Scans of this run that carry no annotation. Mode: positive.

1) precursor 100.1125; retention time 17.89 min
55.057	100
83.087	79
100.115	76

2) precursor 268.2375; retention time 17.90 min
143.153	100
268.238	99
251.185	93
209.163	67
207.955	31
59.052	29
251.171	25
167.089	21
84.054	20
185.163	15
142.084	13
152.104	7
85.042	5

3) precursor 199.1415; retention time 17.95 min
157.971	100
199.142	97
180.979	41
98.962	28
158.014	26
98.976	25
57.938	22
116.944	12
113.985	12
138.958	10
97.992	8
180.929	8
115.034	6

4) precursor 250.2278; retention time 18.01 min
250.224	100
208.183	52
166.142	30
124.087	21
233.158	21
100.120	16
83.088	14
125.076	10
166.129	6
88.115	4

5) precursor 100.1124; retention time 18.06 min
55.058	100
100.114	76
83.087	71
53.042	4

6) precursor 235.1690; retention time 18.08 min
235.167	100
216.948	14
192.879	14
216.961	13
98.976	13
157.019	7
113.943	6
111.914	6
176.880	6
179.110	4
149.930	4
57.072	3

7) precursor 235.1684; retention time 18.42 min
235.172	100
216.946	14
98.975	13
179.103	10
192.877	10
175.029	9
218.118	6
176.880	5
112.926	4
216.982	4
113.948	4
198.915	4
174.872	3
57.075	3
130.891	3
114.916	3
179.115	2
157.023	2

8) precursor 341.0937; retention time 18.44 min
341.096	100
296.961	34
194.930	31
280.924	30
158.904	24
214.962	23
296.870	19
296.917	18
218.954	18
280.970	17
258.980	15
152.061	13
254.859	13
220.948	12
296.895	11
98.976	11
236.947	9
244.875	8

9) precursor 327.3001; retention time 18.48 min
98.985	100
174.991	60
251.001	57
215.025	33
153.069	28
251.049	21
152.062	18
233.033	17
100.115	16
228.097	13
146.919	10
327.302	9
168.057	8
77.041	8
151.058	7
267.005	7
310.175	5
229.101	5

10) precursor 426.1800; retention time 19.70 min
100.112	100
236.935	15
365.911	10
172.975	7
83.088	5

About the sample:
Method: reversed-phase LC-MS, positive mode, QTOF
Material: lipid standards
Run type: standard
Project: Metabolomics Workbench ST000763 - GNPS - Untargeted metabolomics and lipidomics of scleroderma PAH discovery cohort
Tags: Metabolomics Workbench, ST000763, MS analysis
